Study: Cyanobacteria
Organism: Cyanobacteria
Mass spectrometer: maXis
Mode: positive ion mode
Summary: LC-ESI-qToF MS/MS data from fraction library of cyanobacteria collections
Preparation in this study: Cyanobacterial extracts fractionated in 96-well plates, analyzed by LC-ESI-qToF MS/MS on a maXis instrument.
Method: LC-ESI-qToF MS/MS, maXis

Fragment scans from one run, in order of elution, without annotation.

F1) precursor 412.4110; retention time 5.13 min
(133.084,41),
(155.096,42),
(209.116,47),
(221.132,48),
(254.990,43),
(287.178,50),
(299.211,46),
(331.168,42),
(368.114,44),
(371.160,54),
(387.775,44),
(409.231,53),
(409.731,100),
(410.291,47)

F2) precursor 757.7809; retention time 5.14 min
(136.057,75),
(357.140,88),
(397.003,70),
(460.877,100),
(561.156,81),
(568.083,75),
(594.545,70),
(598.832,81),
(601.272,77),
(637.204,81),
(669.252,70),
(678.306,77),
(688.460,72),
(707.882,74)

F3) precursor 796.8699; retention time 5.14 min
(175.014,63),
(416.026,66),
(560.232,63),
(599.353,66),
(605.076,62),
(637.315,63),
(640.821,67),
(672.767,67),
(680.843,70),
(702.640,67),
(716.847,64),
(737.143,63),
(769.235,73),
(780.502,100)

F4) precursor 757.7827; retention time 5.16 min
(226.955,67),
(358.209,66),
(360.884,64),
(419.233,72),
(419.287,100),
(470.267,64),
(510.763,74),
(555.077,86),
(635.056,76),
(645.751,74),
(649.757,71),
(707.760,71),
(722.863,90),
(755.517,69)

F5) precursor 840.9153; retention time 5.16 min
(122.071,39),
(134.022,36),
(147.088,39),
(175.098,45),
(207.142,39),
(226.947,79),
(233.189,60),
(277.215,100),
(309.189,39),
(357.148,61),
(370.216,36),
(430.914,46),
(657.046,38),
(792.455,39)

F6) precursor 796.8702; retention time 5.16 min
(116.072,52),
(133.083,100),
(135.052,68),
(226.951,78),
(233.191,66),
(252.884,48),
(259.195,48),
(277.214,55),
(278.224,92),
(334.155,62),
(348.161,57),
(408.849,49),
(723.024,51),
(794.977,55)

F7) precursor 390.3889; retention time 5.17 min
(133.098,71),
(153.067,69),
(155.068,83),
(156.047,100),
(216.098,74),
(254.076,79),
(265.165,74),
(340.133,71),
(349.183,78),
(351.142,76),
(360.038,71),
(387.266,76),
(387.715,91),
(388.216,81)

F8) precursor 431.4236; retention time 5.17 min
(177.107,51),
(218.103,48),
(276.161,54),
(326.260,63),
(348.217,56),
(351.132,100),
(367.201,81),
(367.697,97),
(369.136,94),
(387.231,49),
(409.260,59),
(420.245,49),
(423.268,91),
(428.221,55)

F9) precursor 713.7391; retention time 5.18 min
(205.918,98),
(360.057,85),
(459.008,92),
(507.119,98),
(540.265,81),
(547.151,92),
(584.799,98),
(599.499,83),
(601.266,100),
(681.264,85),
(708.152,87),
(708.433,100),
(710.542,90),
(713.735,85)

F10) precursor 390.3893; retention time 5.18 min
(117.097,40),
(120.005,44),
(121.062,64),
(177.108,78),
(221.132,39),
(261.188,38),
(287.144,49),
(301.861,38),
(305.119,38),
(315.166,41),
(318.168,50),
(377.171,63),
(387.720,100),
(388.214,73)

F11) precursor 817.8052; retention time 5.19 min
(177.129,71),
(233.194,70),
(325.203,69),
(441.265,71),
(514.219,64),
(592.998,64),
(673.888,96),
(693.319,71),
(706.379,87),
(751.813,69),
(773.436,94),
(774.427,81),
(782.360,71),
(815.535,100)

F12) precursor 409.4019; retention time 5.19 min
(138.899,46),
(141.103,51),
(152.050,51),
(195.058,46),
(243.192,46),
(248.145,61),
(252.998,75),
(254.141,48),
(277.141,51),
(287.157,50),
(345.194,56),
(368.897,55),
(369.142,62),
(387.154,100)

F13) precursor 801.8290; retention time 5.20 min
(798.553,100)

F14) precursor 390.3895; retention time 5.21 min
(134.091,25),
(156.023,26),
(160.081,29),
(207.051,25),
(214.116,25),
(218.100,26),
(263.121,26),
(330.354,29),
(347.189,26),
(369.138,31),
(387.237,36),
(387.721,100),
(388.214,28),
(388.736,28)

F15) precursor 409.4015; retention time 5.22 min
(136.173,59),
(152.050,54),
(217.067,76),
(221.132,63),
(265.159,57),
(271.129,66),
(295.191,53),
(302.217,53),
(323.225,53),
(331.038,71),
(345.193,72),
(366.211,74),
(401.244,100),
(407.165,64)

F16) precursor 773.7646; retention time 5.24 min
(230.965,73),
(265.159,79),
(365.218,100),
(417.777,75),
(457.296,73),
(482.082,77),
(495.189,73),
(609.356,79),
(686.258,73),
(714.430,77),
(730.423,88),
(741.124,79),
(745.051,86),
(771.501,75)

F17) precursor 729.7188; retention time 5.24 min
(89.068,100),
(175.875,83),
(227.954,77),
(234.215,81),
(301.912,75),
(319.227,75),
(344.883,75),
(357.163,79),
(386.843,81),
(458.799,83),
(489.463,77),
(555.466,87),
(603.414,98),
(653.913,89)

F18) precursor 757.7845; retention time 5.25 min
(757.473,100)

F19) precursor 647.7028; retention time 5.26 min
(134.094,40),
(165.092,51),
(177.112,88),
(221.134,74),
(233.191,66),
(265.166,46),
(267.171,60),
(277.215,74),
(321.236,100),
(323.182,42),
(387.243,39),
(447.269,40),
(535.312,92),
(645.372,48)

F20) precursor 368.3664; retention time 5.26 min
(159.045,33),
(186.083,32),
(200.089,32),
(233.066,30),
(261.130,33),
(287.026,30),
(291.187,28),
(317.016,32),
(337.119,32),
(345.035,28),
(365.208,54),
(365.705,100),
(366.213,48),
(366.699,47)

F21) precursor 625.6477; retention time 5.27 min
(199.091,100),
(202.079,44),
(213.104,44),
(214.177,44),
(260.163,45),
(263.108,45),
(320.234,45),
(402.197,55),
(424.895,47),
(523.756,66),
(557.090,49),
(567.115,52),
(612.292,50),
(623.769,50)

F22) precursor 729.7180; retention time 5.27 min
(112.864,58),
(158.965,65),
(177.114,61),
(226.948,84),
(263.150,68),
(371.216,52),
(426.859,53),
(451.142,56),
(534.393,58),
(594.724,58),
(637.822,85),
(683.218,65),
(685.381,77),
(727.458,100)

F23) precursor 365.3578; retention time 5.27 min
(125.042,82),
(138.060,72),
(233.065,100),
(240.105,73),
(242.107,68),
(243.117,66),
(249.101,75),
(260.783,75),
(280.810,79),
(321.685,72),
(329.650,75),
(343.693,77),
(344.071,68),
(361.849,80)

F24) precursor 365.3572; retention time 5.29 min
(146.059,62),
(156.053,53),
(174.075,47),
(182.080,70),
(183.105,45),
(198.096,58),
(218.097,63),
(233.070,75),
(233.184,51),
(277.087,75),
(303.120,52),
(343.182,47),
(343.215,45),
(345.205,100)

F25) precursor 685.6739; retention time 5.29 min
(200.977,98),
(226.969,95),
(229.145,86),
(233.187,91),
(255.168,95),
(283.943,98),
(343.701,89),
(347.211,91),
(414.834,93),
(425.820,91),
(488.855,96),
(556.452,100),
(579.357,89),
(656.903,96)

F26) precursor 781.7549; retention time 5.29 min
(161.107,9),
(233.186,9),
(235.209,9),
(381.325,10),
(451.244,9),
(627.407,8),
(633.743,9),
(661.854,8),
(702.049,8),
(713.443,100),
(714.447,32),
(754.778,13),
(762.182,8),
(779.506,26)

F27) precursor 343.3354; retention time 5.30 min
(142.078,85),
(155.061,65),
(160.189,67),
(196.085,74),
(226.101,85),
(227.101,80),
(231.797,71),
(234.072,68),
(257.091,85),
(268.027,100),
(268.291,73),
(283.048,74),
(289.150,68),
(298.891,64)

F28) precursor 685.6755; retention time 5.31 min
(121.104,73),
(133.084,100),
(135.049,77),
(189.046,78),
(295.170,85),
(357.212,75),
(541.593,73),
(590.297,75),
(601.265,83),
(610.767,77),
(617.058,83),
(642.388,80),
(669.710,75),
(682.427,95)

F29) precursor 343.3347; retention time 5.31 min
(136.968,59),
(161.059,76),
(182.062,61),
(183.080,77),
(191.046,53),
(205.088,58),
(212.089,84),
(218.100,58),
(218.847,72),
(277.077,73),
(307.152,58),
(308.060,65),
(321.114,76),
(321.182,100)

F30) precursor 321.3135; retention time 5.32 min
(135.079,59),
(145.051,100),
(162.974,70),
(174.067,62),
(197.081,71),
(231.906,67),
(233.065,77),
(241.173,70),
(277.094,75),
(282.282,61),
(288.062,88),
(294.067,93),
(303.086,65),
(306.898,75)

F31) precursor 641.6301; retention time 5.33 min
(133.093,57),
(156.014,58),
(226.950,100),
(255.130,56),
(277.233,56),
(285.713,58),
(308.884,53),
(344.702,64),
(528.284,71),
(546.857,59),
(581.094,55),
(597.335,93),
(625.370,48),
(637.802,53)

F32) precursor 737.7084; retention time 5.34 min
(157.996,12),
(159.098,11),
(232.173,11),
(265.162,15),
(277.213,11),
(353.224,18),
(585.391,14),
(598.776,10),
(632.892,11),
(638.999,10),
(669.418,100),
(670.424,41),
(723.816,10),
(735.490,36)

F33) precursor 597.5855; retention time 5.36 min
(95.095,46),
(226.954,44),
(246.955,55),
(264.265,47),
(264.964,100),
(307.117,46),
(313.275,55),
(321.174,45),
(394.825,44),
(412.765,57),
(421.229,43),
(544.704,55),
(554.308,50),
(591.278,51)

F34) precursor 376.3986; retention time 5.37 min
(152.065,81),
(152.089,80),
(169.055,94),
(172.046,85),
(184.900,78),
(189.131,74),
(195.097,87),
(208.100,91),
(276.131,100),
(277.213,72),
(299.115,94),
(300.917,74),
(346.200,74),
(353.176,78)

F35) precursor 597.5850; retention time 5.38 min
(183.995,57),
(213.032,69),
(255.915,69),
(296.190,58),
(311.011,75),
(321.242,60),
(415.085,65),
(446.346,75),
(515.817,63),
(522.104,62),
(535.235,60),
(588.316,100),
(593.216,58),
(595.306,71)

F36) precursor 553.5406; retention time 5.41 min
(121.066,58),
(147.081,63),
(209.077,53),
(226.951,58),
(239.236,82),
(258.056,60),
(265.081,58),
(278.148,84),
(299.165,68),
(313.273,100),
(331.273,70),
(337.166,64),
(432.957,59),
(494.893,74)

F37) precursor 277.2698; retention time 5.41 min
(100.072,60),
(161.062,78),
(164.967,65),
(191.922,62),
(196.113,67),
(201.019,73),
(210.960,67),
(214.093,67),
(218.053,68),
(220.059,71),
(230.028,86),
(230.892,75),
(251.081,65),
(257.078,100)

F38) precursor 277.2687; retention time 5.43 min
(125.037,43),
(127.005,41),
(139.049,46),
(150.069,45),
(160.053,100),
(190.076,40),
(199.094,47),
(200.022,44),
(200.106,37),
(216.039,37),
(216.973,41),
(227.104,40),
(233.069,92),
(275.160,42)

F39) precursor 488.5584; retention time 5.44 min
(177.114,29),
(232.091,29),
(239.116,28),
(288.916,36),
(359.206,68),
(360.210,29),
(365.140,38),
(371.136,30),
(376.241,32),
(379.431,30),
(442.194,43),
(464.753,31),
(471.333,100),
(472.330,32)

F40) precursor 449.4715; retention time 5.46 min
(84.986,68),
(195.884,98),
(218.903,100),
(289.113,75),
(337.158,95),
(343.742,78),
(351.132,73),
(364.857,71),
(371.162,68),
(372.863,71),
(401.160,73),
(404.107,78),
(411.279,71),
(413.250,75)

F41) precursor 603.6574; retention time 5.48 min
(122.067,19),
(133.086,100),
(135.082,18),
(175.087,30),
(221.135,20),
(277.215,82),
(309.193,18),
(321.241,25),
(365.222,18),
(379.279,25),
(491.280,30),
(514.400,18),
(537.345,53),
(601.261,45)

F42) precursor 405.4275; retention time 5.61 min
(112.052,100),
(112.963,66),
(130.862,73),
(133.061,68),
(222.845,66),
(226.235,92),
(226.948,71),
(245.070,85),
(261.031,86),
(277.233,75),
(329.237,83),
(361.890,81),
(381.201,68),
(401.455,78)

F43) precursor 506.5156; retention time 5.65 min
(158.964,100),
(166.088,80),
(224.095,53),
(263.125,69),
(264.123,89),
(344.137,66),
(371.163,85),
(425.012,58),
(439.145,72),
(460.263,72),
(466.033,65),
(483.153,54),
(489.305,55),
(500.148,60)

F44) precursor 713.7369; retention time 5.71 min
(287.144,67),
(288.924,68),
(352.900,63),
(445.279,100),
(566.865,67),
(616.416,74),
(628.769,67),
(633.023,81),
(650.113,67),
(652.820,65),
(669.963,70),
(675.423,72),
(676.080,63),
(704.392,63)

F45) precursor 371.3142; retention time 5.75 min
(111.081,65),
(113.069,64),
(142.895,72),
(220.933,72),
(268.996,64),
(320.205,64),
(322.056,85),
(328.204,100),
(332.332,99),
(337.167,76),
(340.206,89),
(350.110,65),
(359.238,68),
(369.186,77)

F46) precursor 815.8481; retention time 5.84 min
(158.959,63),
(164.114,76),
(288.924,79),
(371.157,66),
(372.165,73),
(373.206,87),
(582.074,66),
(646.739,65),
(653.344,66),
(690.703,100),
(707.539,69),
(750.140,74),
(773.979,66),
(784.924,68)

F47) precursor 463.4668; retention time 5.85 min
(133.087,45),
(149.096,30),
(165.089,100),
(214.917,29),
(226.964,34),
(355.222,32),
(384.146,29),
(389.220,34),
(419.166,30),
(424.194,30),
(442.193,47),
(460.190,37),
(460.805,61),
(461.248,35)

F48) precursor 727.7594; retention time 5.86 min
(158.968,47),
(161.118,50),
(260.148,62),
(271.153,48),
(292.895,44),
(400.157,46),
(478.959,43),
(516.188,64),
(581.085,43),
(589.128,43),
(613.983,61),
(661.830,47),
(679.738,44),
(725.453,100)

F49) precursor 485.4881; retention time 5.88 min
(165.086,38),
(365.142,53),
(383.154,48),
(401.166,50),
(411.221,35),
(419.179,78),
(424.179,56),
(442.192,100),
(466.316,43),
(474.301,57),
(475.305,39),
(482.786,44),
(483.315,34),
(483.806,41)

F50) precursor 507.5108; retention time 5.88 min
(133.089,46),
(210.109,50),
(266.133,61),
(284.138,63),
(312.196,45),
(330.001,49),
(330.240,45),
(344.271,50),
(371.163,100),
(372.183,45),
(439.151,77),
(464.766,47),
(504.807,49),
(505.308,91)

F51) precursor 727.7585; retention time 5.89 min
(157.077,71),
(291.151,68),
(371.162,77),
(490.187,72),
(546.278,66),
(596.047,65),
(612.447,72),
(623.672,62),
(630.293,100),
(639.806,80),
(682.237,65),
(683.272,71),
(685.115,82),
(725.438,63)

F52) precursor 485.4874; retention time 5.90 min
(199.132,53),
(243.148,54),
(365.140,63),
(401.166,66),
(411.723,57),
(412.234,60),
(419.167,55),
(424.180,91),
(442.192,61),
(466.323,52),
(474.295,93),
(482.281,100),
(482.815,57),
(483.308,59)

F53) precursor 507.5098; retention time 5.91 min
(195.062,67),
(210.112,64),
(247.200,60),
(265.157,68),
(288.922,78),
(371.159,84),
(400.059,63),
(407.195,77),
(433.238,100),
(441.280,85),
(477.534,70),
(497.320,79),
(503.802,79),
(505.814,63)

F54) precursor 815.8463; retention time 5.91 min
(111.943,84),
(261.157,62),
(343.224,85),
(372.220,74),
(465.982,65),
(578.079,72),
(613.700,65),
(726.724,76),
(739.169,63),
(743.405,69),
(754.050,81),
(777.423,82),
(811.556,100),
(812.878,66)

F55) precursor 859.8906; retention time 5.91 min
(191.064,68),
(299.202,77),
(371.159,88),
(425.145,80),
(440.146,68),
(528.844,72),
(594.407,67),
(600.818,67),
(602.141,78),
(694.303,100),
(716.813,90),
(744.692,72),
(747.823,78),
(764.412,65)

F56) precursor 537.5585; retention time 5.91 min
(176.019,40),
(233.073,35),
(275.085,39),
(279.895,38),
(372.174,37),
(430.776,36),
(466.265,37),
(481.167,36),
(481.294,39),
(507.306,100),
(508.305,35),
(508.341,43),
(514.113,36),
(534.336,42)

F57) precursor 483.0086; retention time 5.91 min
(149.094,37),
(168.103,47),
(210.127,45),
(259.113,35),
(289.240,35),
(298.164,36),
(347.165,35),
(411.232,100),
(411.725,38),
(448.326,36),
(474.803,51),
(475.301,55),
(480.753,35),
(481.266,37)

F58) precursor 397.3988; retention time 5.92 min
(142.017,70),
(163.909,72),
(232.044,100),
(266.143,67),
(314.931,74),
(348.267,67),
(349.237,72),
(357.842,75),
(358.147,80),
(372.105,72),
(394.218,75),
(395.159,82),
(395.246,80),
(395.729,69)

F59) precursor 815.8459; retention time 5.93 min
(238.097,66),
(238.149,69),
(339.294,56),
(444.827,56),
(448.865,56),
(544.818,54),
(565.735,54),
(624.840,70),
(702.758,57),
(718.081,67),
(743.410,64),
(747.201,100),
(777.733,56),
(811.552,79)

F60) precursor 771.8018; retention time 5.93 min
(216.093,80),
(255.229,60),
(371.166,81),
(381.117,57),
(430.910,100),
(437.400,67),
(517.230,63),
(520.798,58),
(522.111,57),
(566.905,55),
(598.367,54),
(605.313,57),
(609.339,66),
(769.431,63)
